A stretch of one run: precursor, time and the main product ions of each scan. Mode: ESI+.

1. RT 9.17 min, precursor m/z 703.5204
#peak_mz	Abund
135.0114	54.5
184.0719	19.7
335.2278	21.2
340.3361	17.2
373.2387	26.1
447.2754	22.1
527.8724	19.4
565.5363	17.6
566.5445	45.8
685.5070	100.0
686.5123	43.2
687.5094	28.8
688.5109	16.6
703.5121	23.2

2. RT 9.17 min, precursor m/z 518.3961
#peak_mz	Abund
112.0286	8.8
131.0028	7.6
223.0490	13.0
231.1440	22.8
295.1939	9.5
313.2055	16.4
331.2153	10.9
350.2596	100.0
350.7610	57.8
351.2615	28.8
387.2430	10.2
515.3992	17.9
515.8986	22.6
516.4009	11.2

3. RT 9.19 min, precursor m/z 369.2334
#peak_mz	Abund
112.0286	6.6
131.0025	8.2
149.0121	3.0
223.0493	6.9
231.1444	2.8
295.1928	8.1
313.2067	7.9
331.2164	12.1
350.2590	100.0
350.7605	39.9
351.2600	11.1
351.7610	3.0
352.2545	2.3
359.2615	3.5

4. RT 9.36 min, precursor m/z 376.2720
#peak_mz	Abund
272.8870	54.0
297.9007	38.7
308.9124	32.7
322.2162	26.7
327.8886	43.3
339.2215	28.0
376.2758	100.0

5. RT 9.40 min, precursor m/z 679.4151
#peak_mz	Abund
173.7981	2.7
184.0740	6.9
211.1174	2.7
232.2889	2.7
261.2000	2.5
324.1829	3.8
337.2038	3.8
349.2335	2.5
568.6794	2.5
592.2126	2.6
602.1801	2.6
677.4124	2.9
677.4989	2.5
679.4191	100.0

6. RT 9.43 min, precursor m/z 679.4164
#peak_mz	Abund
119.0893	1.2
184.0724	2.3
219.1764	3.8
220.1803	1.1
323.1851	1.5
335.1602	1.5
348.1941	1.3
348.7012	1.5
379.2620	1.5
401.2287	2.0
676.9085	1.8
677.4045	6.1
677.5153	1.1
679.4189	100.0

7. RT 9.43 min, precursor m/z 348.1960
#peak_mz	Abund
127.0085	3.9
175.0338	4.2
193.0390	6.9
203.1484	10.4
204.1451	6.7
219.1756	62.3
220.1804	10.1
304.0984	4.0
317.1465	19.0
318.1399	8.3
323.1712	4.7
335.1561	37.1
336.1674	3.6
348.1966	100.0

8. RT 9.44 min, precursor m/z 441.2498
#peak_mz	Abund
280.9470	9.4
321.2092	53.6
322.2198	12.8
339.2234	100.0
340.2250	17.4
352.3887	9.9
357.2282	17.4
358.2299	10.5
395.2491	24.4
396.2460	28.6
398.9990	9.0
413.2600	18.8
414.2702	8.7
441.2497	55.7

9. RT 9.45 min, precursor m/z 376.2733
#peak_mz	Abund
112.0288	33.1
131.0014	56.5
149.0137	24.9
207.1326	9.4
216.1340	9.3
223.0532	33.3
244.1495	8.1
321.2098	65.7
322.2133	16.2
339.2223	99.0
340.2259	26.9
357.2384	36.1
358.2356	10.8
376.2742	100.0

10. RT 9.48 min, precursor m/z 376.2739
#peak_mz	Abund
131.0013	8.4
135.1154	4.2
149.0108	3.3
223.0450	10.0
244.1524	4.3
321.2101	10.4
322.2112	9.1
339.2219	18.9
340.2218	4.6
357.2411	10.0
358.2264	4.4
359.8716	3.3
360.2339	4.3
376.2747	100.0

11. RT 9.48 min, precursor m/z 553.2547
#peak_mz	Abund
112.0288	2.8
131.0046	2.7
244.1450	3.1
321.2107	6.2
339.2193	4.6
340.2260	3.1
376.2747	30.4
376.7803	10.6
377.2663	4.3
381.2730	2.6
419.1823	2.7
487.9773	2.7
503.0100	3.1
553.2556	100.0

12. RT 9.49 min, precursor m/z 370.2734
#peak_mz	Abund
112.0289	15.0
130.8344	8.1
131.0024	10.5
223.0487	12.9
244.1497	11.2
321.2086	11.5
322.2122	7.1
327.2239	12.4
339.2247	18.2
345.2330	9.4
349.2393	9.2
367.2825	9.9
368.2838	12.5
370.2755	100.0

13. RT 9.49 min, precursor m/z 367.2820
#peak_mz	Abund
82.1109	9.8
131.0014	12.2
167.0253	10.4
213.1275	9.8
214.0808	10.1
235.1376	9.9
244.1513	19.2
309.2049	9.8
337.1967	22.9
339.2215	22.4
352.6946	10.9
358.2187	10.9
364.7831	9.9
367.2827	100.0

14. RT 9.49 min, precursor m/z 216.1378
#peak_mz	Abund
98.9743	8.4
107.0933	7.2
112.9905	6.9
121.1002	10.6
131.0023	100.0
135.1164	11.6
135.1388	5.7
149.0122	43.8
149.1350	9.3
163.1517	6.5
167.0199	10.1
198.1288	9.1
200.9435	10.4
207.1324	55.7

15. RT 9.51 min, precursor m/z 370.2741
#peak_mz	Abund
95.0863	7.3
131.0003	9.8
134.9955	5.8
207.1343	4.3
223.0497	9.6
236.1633	4.4
286.0933	4.7
320.0995	5.4
321.2111	11.2
322.0952	4.5
339.2189	6.1
358.7313	5.7
368.2856	21.6
370.2749	100.0

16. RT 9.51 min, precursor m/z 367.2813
#peak_mz	Abund
149.0129	11.2
149.1349	12.3
202.9540	8.8
223.1335	7.7
319.2036	10.1
327.2194	10.5
331.2497	8.0
336.7339	9.6
339.2208	14.2
341.2228	7.9
342.2926	7.9
358.2270	11.4
365.2713	12.6
367.2811	100.0

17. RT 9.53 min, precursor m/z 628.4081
#peak_mz	Abund
220.9309	5.3
320.2132	7.7
379.2746	5.1
463.2536	7.6
553.2537	5.5
554.2756	5.5
584.4120	7.0
593.1975	5.0
628.4111	100.0

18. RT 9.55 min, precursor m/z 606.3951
#peak_mz	Abund
199.1302	8.1
363.2402	6.9
466.4699	8.3
508.3666	6.4
531.1843	7.8
533.6713	6.5
573.2388	5.2
603.3725	4.5
606.3967	100.0

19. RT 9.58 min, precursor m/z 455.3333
#peak_mz	Abund
103.0266	9.1
202.9393	8.5
254.8711	9.5
263.0764	8.6
278.2060	9.1
338.2382	9.6
356.3893	8.8
359.3727	10.4
376.8734	9.2
393.3059	8.6
430.3525	9.2
430.8684	9.6
453.3181	10.4
455.3337	100.0

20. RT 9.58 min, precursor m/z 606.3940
#peak_mz	Abund
336.3390	6.7
390.4597	7.3
427.8355	9.3
434.8358	6.0
442.0525	6.7
508.0342	7.9
557.7897	7.7
560.7761	6.9
602.9495	6.7
604.4301	5.1
604.8932	5.2
606.3971	100.0

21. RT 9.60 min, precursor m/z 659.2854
#peak_mz	Abund
257.2108	7.1
280.2615	2.8
321.2114	2.6
324.9200	3.9
407.8009	3.9
457.0756	3.9
522.5200	4.6
548.1890	4.2
548.5150	4.5
572.4209	3.9
610.7365	2.6
618.2171	3.9
659.2875	100.0

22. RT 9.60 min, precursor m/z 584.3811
#peak_mz	Abund
161.9798	7.9
357.2237	5.7
403.2835	7.4
443.3036	7.3
450.8133	8.3
475.0158	7.5
506.3279	7.8
539.2764	7.8
561.5488	7.3
565.7650	8.8
581.3716	5.9
581.8893	9.0
584.3843	100.0

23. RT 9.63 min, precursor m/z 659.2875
#peak_mz	Abund
147.1144	0.7
327.2150	0.6
391.1627	3.2
659.2881	100.0

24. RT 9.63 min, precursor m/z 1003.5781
#peak_mz	Abund
147.1170	3.5
367.2812	13.5
368.2877	2.8
659.2870	100.0
659.7878	4.5
660.2903	48.4
661.2952	13.4
677.2939	2.7
828.4219	7.0
828.9287	8.1
829.4249	3.9
829.9314	2.1
1000.5673	2.3
1003.5792	6.5

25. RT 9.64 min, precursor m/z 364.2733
#peak_mz	Abund
112.0263	5.0
121.0330	3.5
131.0057	9.6
149.0145	6.0
223.0501	6.2
224.0585	4.3
300.1431	3.2
307.0930	4.4
309.2050	5.8
327.2185	13.3
328.2220	4.7
345.2312	5.4
346.2415	7.3
364.2738	100.0

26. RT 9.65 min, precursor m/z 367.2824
#peak_mz	Abund
131.0020	11.6
147.1162	8.0
307.1032	4.7
309.2081	4.0
327.2198	11.4
328.2236	4.8
345.2278	5.8
350.2704	4.9
363.2382	4.2
364.2682	7.5
364.7764	12.6
365.1478	5.3
365.2765	8.3
367.2825	100.0

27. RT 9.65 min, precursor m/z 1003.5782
#peak_mz	Abund
367.2816	15.3
368.2844	2.4
369.2820	2.3
659.2869	100.0
660.2914	35.8
661.2925	10.9
665.2904	2.1
677.3010	3.1
678.2917	2.2
828.4275	5.9
828.9227	2.8
829.4254	4.7
1003.5879	4.6

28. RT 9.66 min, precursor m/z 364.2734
#peak_mz	Abund
112.0292	7.8
131.0016	12.5
149.0114	4.0
162.9584	3.9
223.0483	15.9
262.7477	4.3
263.0604	4.7
288.1213	4.7
309.2092	18.2
327.2196	16.1
328.2285	6.2
338.1349	4.0
345.2324	20.8
364.2738	100.0

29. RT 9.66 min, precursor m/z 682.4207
#peak_mz	Abund
147.1179	60.5
161.1267	16.2
189.1673	13.0
367.2880	19.3
393.0838	13.6
394.0983	11.6
510.2786	16.5
510.7780	21.1
526.1757	14.7
582.2390	42.3
637.3045	16.4
638.3090	49.9
639.3083	22.1
682.4237	100.0

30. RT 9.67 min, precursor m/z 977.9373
#peak_mz	Abund
339.2872	21.6
539.8033	7.2
582.2455	6.8
637.3022	20.6
638.3152	11.1
659.2908	100.0
660.2894	40.2
661.3031	11.2
662.2810	8.1
683.8982	6.7
974.9855	6.7
975.6266	8.8
977.9244	14.7
977.9474	9.5

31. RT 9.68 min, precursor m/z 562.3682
#peak_mz	Abund
292.2981	8.0
337.0364	6.7
339.2263	8.0
465.5710	7.2
466.7646	7.5
510.1518	7.5
510.7849	6.0
513.1973	10.5
519.2186	10.3
538.8698	8.2
545.0781	7.4
559.3962	6.1
559.4271	14.0
562.3702	100.0

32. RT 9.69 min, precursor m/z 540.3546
#peak_mz	Abund
364.2610	5.1
366.7768	6.9
370.7929	6.5
374.2799	6.0
480.4794	8.5
484.8397	6.5
498.4923	12.1
507.4977	6.9
509.9838	5.9
520.1948	6.7
537.3615	4.6
537.9138	6.1
538.8365	5.3
540.3565	100.0

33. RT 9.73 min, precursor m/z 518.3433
#peak_mz	Abund
346.9180	7.9
362.9487	6.5
363.2670	6.3
410.8393	7.2
412.8613	6.3
435.1924	6.7
447.8296	6.9
467.7889	6.8
479.3330	5.6
498.7915	6.2
515.3290	5.3
515.8263	12.7
516.3307	6.3
518.3405	100.0

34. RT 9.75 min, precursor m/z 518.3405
#peak_mz	Abund
278.8599	5.8
351.8687	5.9
364.7385	6.1
372.7463	5.6
380.7868	6.0
391.7852	8.5
417.4433	5.6
474.8134	9.4
491.1660	6.5
499.2379	7.0
515.3258	9.4
515.3941	6.6
516.4645	6.2
518.3443	100.0

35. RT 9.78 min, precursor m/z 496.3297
#peak_mz	Abund
270.9792	7.3
322.1248	6.5
352.8748	6.9
358.4122	6.7
385.2584	7.6
392.7814	7.0
406.8454	7.3
416.8053	7.6
452.7531	10.0
487.9975	7.3
493.3316	7.5
493.8315	15.7
494.5644	13.3
496.3269	100.0

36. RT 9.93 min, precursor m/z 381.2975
#peak_mz	Abund
112.0281	9.9
131.0017	10.4
149.0137	11.1
223.0474	12.6
245.1593	10.5
246.1653	10.8
313.2013	6.6
341.2366	9.6
342.2448	11.3
359.2500	12.8
378.2858	9.1
378.7899	37.0
379.2916	8.5
381.2972	100.0

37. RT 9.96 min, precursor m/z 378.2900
#peak_mz	Abund
112.0284	21.6
121.0310	2.5
131.0022	10.3
149.0122	3.3
223.0501	9.8
245.1585	11.8
247.1501	1.2
323.2264	6.0
324.2294	1.4
341.2346	13.4
342.2372	2.6
359.2461	5.7
360.2493	1.9
378.2900	100.0

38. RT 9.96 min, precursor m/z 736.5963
#peak_mz	Abund
245.1599	13.0
378.2903	34.8
378.7910	13.1
379.2930	4.2
381.2994	100.0
382.3013	15.9
557.4434	21.7
557.9453	12.8
558.4467	6.2
558.9485	2.1

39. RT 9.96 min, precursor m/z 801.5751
#peak_mz	Abund
184.0709	14.6
323.2248	51.8
324.2297	11.2
341.2358	79.7
342.2409	14.9
359.2477	44.4
360.2498	14.1
397.2629	18.9
415.2680	17.5
443.2674	100.0
444.2712	24.9
755.5696	22.2
756.5733	10.8
801.5688	44.2

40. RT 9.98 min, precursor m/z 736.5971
#peak_mz	Abund
245.1598	14.3
378.2901	31.3
378.7921	15.3
379.2930	4.8
381.2986	100.0
382.3010	15.5
557.4422	19.4
557.9442	11.0
558.4467	4.1

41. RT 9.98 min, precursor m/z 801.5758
#peak_mz	Abund
184.0750	11.6
323.2268	62.4
324.2298	8.7
341.2359	66.0
342.2388	14.2
359.2474	54.5
360.2570	10.9
397.2641	14.2
415.2732	12.7
443.2688	100.0
444.2709	36.5
755.5710	30.4
756.5685	12.2
801.5754	31.2

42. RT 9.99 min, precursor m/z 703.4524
#peak_mz	Abund
109.1005	3.8
184.0729	23.1
257.1350	5.9
339.2941	4.2
349.0872	3.9
419.1836	5.4
526.3843	4.0
526.9062	5.7
551.5004	4.5
561.4756	3.9
562.4850	4.3
566.5427	8.5
680.0486	4.0
703.4507	100.0

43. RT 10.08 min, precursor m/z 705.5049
#peak_mz	Abund
184.0723	48.2
207.1051	9.4
310.2699	11.8
346.2250	8.5
507.7921	8.7
526.4092	15.5
564.5371	6.1
566.5521	9.0
600.6614	9.0
655.1367	9.5
674.1387	6.3
703.4521	100.0
703.5616	8.4
705.5103	81.5

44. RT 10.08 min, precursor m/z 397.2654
#peak_mz	Abund
112.0286	6.2
112.9884	3.3
131.0021	7.3
149.0123	3.7
245.1564	3.0
323.2278	7.5
341.2353	14.8
342.2393	5.3
359.2438	12.5
378.2890	100.0
378.7894	74.8
379.2919	15.9
380.2852	4.2
387.2871	4.6

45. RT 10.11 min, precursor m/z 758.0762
#peak_mz	Abund
135.0103	28.8
184.0733	100.0
339.2222	12.2
363.2495	21.3
401.2749	52.8
402.2655	14.7
478.3198	15.7
479.3272	11.4
569.9175	13.2
578.9218	29.8
579.4261	17.1
741.5682	80.7
742.5718	38.7
743.5734	17.5

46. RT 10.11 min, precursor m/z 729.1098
#peak_mz	Abund
207.0721	18.1
237.1704	25.5
238.1701	17.6
370.2982	98.0
370.8022	49.9
371.2987	21.6
371.8130	18.3
399.2961	30.9
400.2975	28.6
401.3058	16.9
549.4509	100.0
549.9578	90.3
550.4556	54.3
550.9481	29.2

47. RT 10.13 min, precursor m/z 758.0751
#peak_mz	Abund
135.0114	26.2
184.0732	100.0
339.2218	17.8
363.2527	25.6
401.2704	18.4
402.2706	11.3
475.3132	11.5
478.3388	14.0
578.9189	17.9
579.4266	26.7
579.9265	16.8
741.5751	54.5
742.5660	31.9
743.5684	10.7

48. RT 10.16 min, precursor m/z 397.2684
#peak_mz	Abund
112.0296	3.8
131.0016	9.5
149.0128	3.8
245.1652	2.4
323.2264	12.7
341.2373	13.7
342.2395	4.7
359.2437	9.0
360.2542	2.7
378.2901	100.0
378.7903	61.2
379.2923	17.7
379.7950	4.1
380.2995	2.8

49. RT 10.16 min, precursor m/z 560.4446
#peak_mz	Abund
112.0282	6.6
223.0504	10.0
245.1593	22.6
323.2282	6.6
341.2390	15.0
359.2456	7.9
378.2899	100.0
378.7910	53.9
379.2925	14.7
380.2914	6.1
415.2736	12.2
557.4444	25.4
557.9443	24.4
558.4488	11.9

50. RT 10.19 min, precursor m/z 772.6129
#peak_mz	Abund
124.9989	8.5
184.0739	100.0
185.0744	9.7
186.0854	7.1
413.2621	10.5
413.8008	6.9
592.4226	10.6
592.4617	8.6
593.9471	7.1
597.9814	6.7
769.5850	8.5
770.4562	6.9
770.6027	16.5
772.6118	19.2

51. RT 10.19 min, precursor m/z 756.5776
#peak_mz	Abund
146.9857	6.9
179.0280	4.0
184.0752	100.0
185.0779	6.2
339.2173	7.1
397.2673	4.4
400.2875	5.0
478.3246	9.1
574.9000	4.8
575.9114	6.2
578.9308	14.9
579.4325	5.0
579.9256	5.6
756.5804	9.2

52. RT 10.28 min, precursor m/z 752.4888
#peak_mz	Abund
146.9839	9.0
164.0057	7.6
184.0750	39.6
185.0760	6.8
195.0010	10.4
361.2740	18.3
361.8990	6.1
371.2699	13.0
395.3000	6.8
551.4124	6.0
697.4593	6.9
698.4820	6.3
709.4850	6.7
752.4865	100.0

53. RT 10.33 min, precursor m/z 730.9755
#peak_mz	Abund
146.9862	12.8
161.1355	10.2
184.0739	77.2
307.3051	10.2
337.2724	17.6
339.2903	15.8
366.2278	10.2
544.4958	11.1
577.5224	22.8
578.5184	21.2
668.4864	9.6
727.5501	14.9
728.0108	10.6
730.9749	100.0

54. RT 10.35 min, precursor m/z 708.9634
#peak_mz	Abund
177.1140	3.8
184.0745	33.2
185.0780	12.6
186.0771	7.0
565.5167	3.6
566.5457	5.3
568.5326	5.3
569.5416	3.8
704.5787	3.7
705.5697	8.5
706.4639	4.5
706.5548	6.7
707.3654	4.8
708.9645	100.0

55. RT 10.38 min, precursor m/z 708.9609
#peak_mz	Abund
98.9868	5.6
184.0730	72.3
185.0785	17.8
186.0783	7.2
266.2957	5.5
484.7744	6.1
563.4355	5.1
566.5428	6.1
666.4808	5.3
691.7631	5.2
705.5156	6.4
705.5685	14.3
706.5649	11.7
708.9646	100.0

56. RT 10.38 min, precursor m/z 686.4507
#peak_mz	Abund
426.8655	7.1
448.7805	7.3
523.4700	4.5
580.7589	4.5
683.9695	11.6
686.4503	100.0

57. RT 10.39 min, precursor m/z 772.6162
#peak_mz	Abund
146.9785	8.5
184.0729	100.0
184.1022	6.7
185.0762	15.3
194.9999	6.9
327.0997	9.8
508.3687	7.1
551.5374	8.6
719.1329	8.3
740.1359	9.5
768.5737	9.0
769.5814	7.0
770.4675	8.9
770.5956	30.3

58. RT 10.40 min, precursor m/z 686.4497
#peak_mz	Abund
120.9702	2.8
146.9853	1.5
164.0058	1.6
184.0771	3.8
334.2690	1.5
350.8918	1.8
496.8330	2.1
545.4534	1.5
546.4871	2.2
547.4960	1.4
564.4880	1.9
644.4655	2.2
684.4011	1.7
686.4487	100.0

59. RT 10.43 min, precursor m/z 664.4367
#peak_mz	Abund
184.0742	3.4
186.0835	3.5
381.3061	2.8
482.0167	2.9
522.4851	2.9
523.4708	12.2
524.4818	14.6
525.5057	5.0
537.3077	3.4
569.3910	2.8
661.4167	3.9
661.5244	5.6
662.4370	3.4
664.4385	100.0

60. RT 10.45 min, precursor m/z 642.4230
#peak_mz	Abund
210.9613	6.4
395.3267	4.5
560.7566	4.4
640.3809	4.5
640.4458	4.7
642.4220	100.0

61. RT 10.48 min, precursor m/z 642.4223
#peak_mz	Abund
155.0188	1.4
356.1608	1.6
371.2567	1.4
391.8564	1.4
453.9988	1.5
471.0919	2.6
537.7678	1.6
572.8450	1.5
582.7759	1.5
598.6947	1.4
614.8748	1.7
639.4150	2.4
640.3925	1.8
642.4226	100.0

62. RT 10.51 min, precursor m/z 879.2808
#peak_mz	Abund
116.0526	6.6
128.1436	2.7
172.1162	23.6
173.1196	2.9
286.0364	3.9
288.0348	2.6
471.1060	100.0
472.1082	23.7
473.1039	70.1
474.1059	17.3
475.1006	8.3

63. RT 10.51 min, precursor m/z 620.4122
#peak_mz	Abund
341.2362	2.6
573.4816	2.6
617.3826	3.3
617.4620	2.4
617.9127	2.7
618.1586	5.1
618.4325	4.1
618.4702	3.9
618.9054	3.9
620.4103	100.0

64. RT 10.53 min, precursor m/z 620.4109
#peak_mz	Abund
221.1327	2.8
287.1772	2.6
350.8865	1.7
362.8312	2.8
457.3359	2.6
609.7231	2.9
616.6400	2.4
617.3990	3.7
617.4792	3.1
618.1070	2.2
618.4186	3.0
618.4597	2.5
620.4127	100.0

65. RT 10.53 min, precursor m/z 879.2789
#peak_mz	Abund
116.0547	4.4
172.1161	20.0
173.1179	2.7
286.0359	6.3
288.0348	2.6
471.1068	100.0
472.1086	26.4
473.1043	54.2
474.1031	10.8
475.1005	7.2
476.1062	2.6

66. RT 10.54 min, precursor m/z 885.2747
#peak_mz	Abund
172.1147	6.7
286.0365	3.0
471.1036	33.2
472.1105	11.1
473.1034	100.0
474.1051	35.1
475.1021	34.3
476.0979	7.3
782.6329	2.1

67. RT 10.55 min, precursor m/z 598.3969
#peak_mz	Abund
97.1071	1.4
133.0890	2.1
244.1600	1.4
287.1806	1.4
371.7647	1.4
419.2663	1.4
462.3466	1.4
477.8034	1.5
489.2472	1.5
585.4175	1.5
595.3940	2.0
596.3798	2.4
596.4201	2.0
598.3963	100.0

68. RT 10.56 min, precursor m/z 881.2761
#peak_mz	Abund
116.0522	4.8
172.1147	25.8
173.1212	3.0
286.0370	3.8
286.9942	2.0
288.0407	3.2
471.1048	100.0
472.1101	28.9
473.1035	74.0
474.1075	23.1
475.1010	11.9
476.1154	2.6
477.1061	2.9

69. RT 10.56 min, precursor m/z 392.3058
#peak_mz	Abund
149.0080	41.3
150.0322	64.1
223.0467	41.3
371.2429	44.6
371.2751	56.5
371.7450	100.0
380.2822	53.3
386.8966	66.3
392.3094	71.7

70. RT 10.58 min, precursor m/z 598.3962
#peak_mz	Abund
299.2829	0.8
403.2884	0.8
427.3472	0.8
502.7988	0.8
541.2328	0.8
570.7020	0.7
587.9274	0.8
595.3887	2.8
595.5823	0.6
595.8682	0.5
596.4009	0.9
596.5915	0.6
598.3972	100.0

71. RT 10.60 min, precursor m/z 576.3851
#peak_mz	Abund
95.0874	1.0
133.0873	0.8
155.1020	0.9
323.7745	1.1
393.8535	0.8
422.8163	0.8
514.2623	1.0
539.4344	0.9
573.3696	1.2
573.8675	0.8
574.3799	1.3
574.4266	1.0
574.8775	1.1
576.3857	100.0

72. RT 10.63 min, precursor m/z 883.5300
#peak_mz	Abund
129.1450	8.4
172.1160	45.9
173.1152	19.0
174.1115	9.1
283.0288	10.1
286.9897	6.4
288.0312	10.5
304.9961	5.9
471.1031	64.9
472.1085	33.6
473.1050	100.0
474.1035	39.5
475.1017	37.4
883.5318	94.9

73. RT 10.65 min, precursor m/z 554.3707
#peak_mz	Abund
177.1135	1.0
265.1841	1.3
341.3403	1.0
358.7705	1.3
518.9224	1.3
543.3673	2.1
547.2195	0.9
551.3600	1.6
551.6217	1.9
551.8520	2.1
551.8730	2.8
552.3571	1.1
552.4438	1.0
554.3734	100.0

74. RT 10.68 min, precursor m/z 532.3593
#peak_mz	Abund
124.0879	4.3
133.0844	7.6
177.1125	3.0
181.0423	4.4
380.2831	4.6
431.2054	3.9
481.2549	2.6
529.3491	3.0
529.4010	4.6
529.8506	2.9
530.3998	6.7
532.3587	100.0

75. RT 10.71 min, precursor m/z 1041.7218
#peak_mz	Abund
496.3388	5.2
525.3209	7.1
1039.7101	7.4
1041.7303	100.0

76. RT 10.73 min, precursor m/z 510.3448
#peak_mz	Abund
133.0938	3.6
177.1107	3.1
284.2962	3.0
380.7997	4.5
401.8764	4.2
473.1214	5.0
477.3088	3.9
507.3653	6.5
508.3876	2.7
508.5821	31.2
510.3470	100.0

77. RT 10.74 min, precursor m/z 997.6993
#peak_mz	Abund
310.8633	5.5
431.1525	3.7
716.3275	5.6
994.7732	3.6
995.5878	6.2
995.6882	5.3
995.7468	8.2
997.7010	100.0

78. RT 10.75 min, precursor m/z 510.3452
#peak_mz	Abund
102.0683	2.5
133.0868	2.8
172.1124	2.6
219.1206	2.4
342.8396	2.1
471.0977	3.2
473.0933	3.3
485.8533	2.7
499.3370	3.1
507.3312	3.2
507.8380	4.2
508.3987	2.5
508.5799	36.5
510.3450	100.0

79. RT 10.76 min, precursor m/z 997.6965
#peak_mz	Abund
200.1196	7.5
588.3954	7.1
686.4522	4.6
993.5760	5.4
995.6782	7.1
997.6983	100.0

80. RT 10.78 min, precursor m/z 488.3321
#peak_mz	Abund
177.1070	3.5
308.9102	12.4
400.8477	6.2
420.8608	4.0
421.8150	6.5
422.8177	4.4
444.8775	4.8
446.8539	3.5
477.8467	5.6
485.3745	5.1
486.3961	7.9
488.3325	100.0

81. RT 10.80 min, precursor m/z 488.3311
#peak_mz	Abund
226.9700	5.1
240.9153	9.1
348.9138	5.0
355.2595	4.2
382.8289	3.1
419.1803	4.4
423.3374	3.7
440.8341	3.3
460.8386	7.1
477.3701	4.7
477.8450	6.9
485.8662	3.2
486.3248	6.9
488.3334	100.0

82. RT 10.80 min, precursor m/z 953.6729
#peak_mz	Abund
563.4563	5.0
886.6383	4.2
949.6943	4.1
953.6769	100.0

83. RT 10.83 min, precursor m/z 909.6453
#peak_mz	Abund
120.9710	5.2
184.0724	2.4
259.1700	9.4
286.9958	3.1
522.5975	2.1
540.8490	2.2
806.0106	2.8
907.5452	2.1
909.6479	100.0

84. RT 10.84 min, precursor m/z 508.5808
#peak_mz	Abund
177.1726	8.3
282.2784	7.6
342.9182	9.6
369.2668	13.1
370.2693	7.0
410.8525	5.4
428.8434	10.0
471.3003	5.4
508.5789	100.0

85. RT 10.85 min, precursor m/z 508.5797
#peak_mz	Abund
172.1162	6.8
256.2667	5.9
256.3034	7.3
259.1741	4.5
270.3141	9.6
340.8846	6.8
342.8792	5.1
351.2670	4.6
394.8120	4.4
410.8231	6.0
506.3571	4.4
506.3955	4.6
508.5797	100.0

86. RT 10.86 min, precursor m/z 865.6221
#peak_mz	Abund
123.1152	6.6
184.1190	7.2
271.2057	6.6
603.5352	7.8
604.5378	5.7
862.6616	4.7
865.6235	100.0

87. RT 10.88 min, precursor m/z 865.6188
#peak_mz	Abund
135.1173	2.3
184.0697	5.3
265.1717	2.3
534.4445	2.0
534.5264	2.9
535.5338	1.6
536.5344	1.4
604.5203	1.9
604.5391	2.8
667.5341	2.2
686.6970	1.5
862.5031	2.4
863.3331	2.1
865.6230	100.0

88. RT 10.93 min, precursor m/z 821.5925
#peak_mz	Abund
146.9819	2.7
184.0764	14.4
383.8481	2.3
424.7862	2.4
471.6988	2.3
492.8527	1.7
637.5507	1.5
642.5847	1.7
818.6810	1.9
819.6401	2.8
821.5963	100.0

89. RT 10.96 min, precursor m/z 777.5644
#peak_mz	Abund
184.0730	19.5
185.0756	8.8
599.5065	3.9
773.5963	4.5
775.3243	3.8
775.6296	5.9
777.5684	100.0

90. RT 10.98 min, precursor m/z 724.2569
#peak_mz	Abund
333.0274	4.4
361.0511	3.3
399.0785	3.0
627.1808	4.5
667.2003	15.1
668.2031	3.6
669.2046	7.8
683.2333	100.0
684.2326	33.8
685.2319	45.0
686.2354	15.4
721.3555	8.6
722.3619	3.4
724.2587	29.0

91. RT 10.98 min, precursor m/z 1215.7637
#peak_mz	Abund
402.8534	6.2
409.3369	4.9
592.4855	4.5
598.7523	3.6
601.4798	3.6
643.2895	3.8
644.2945	4.3
1211.7988	3.8
1212.7809	7.5
1213.7477	8.7
1215.7664	100.0

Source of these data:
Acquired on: maXis
Study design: Subgingival and supragingival biofilms from adults with chronic periodontitis were sampled before and after a sodium hypochlorite or water rinse. Metabolite profiles were measured by LC-MS/MS and related to pocket depth and treatment over three visits.
Method: C18 reversed-phase UPLC, maXis Q-TOF, positive ESI
Time: baseline (visit 1)
Clinical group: chronic periodontitis
Data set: Periodontitis
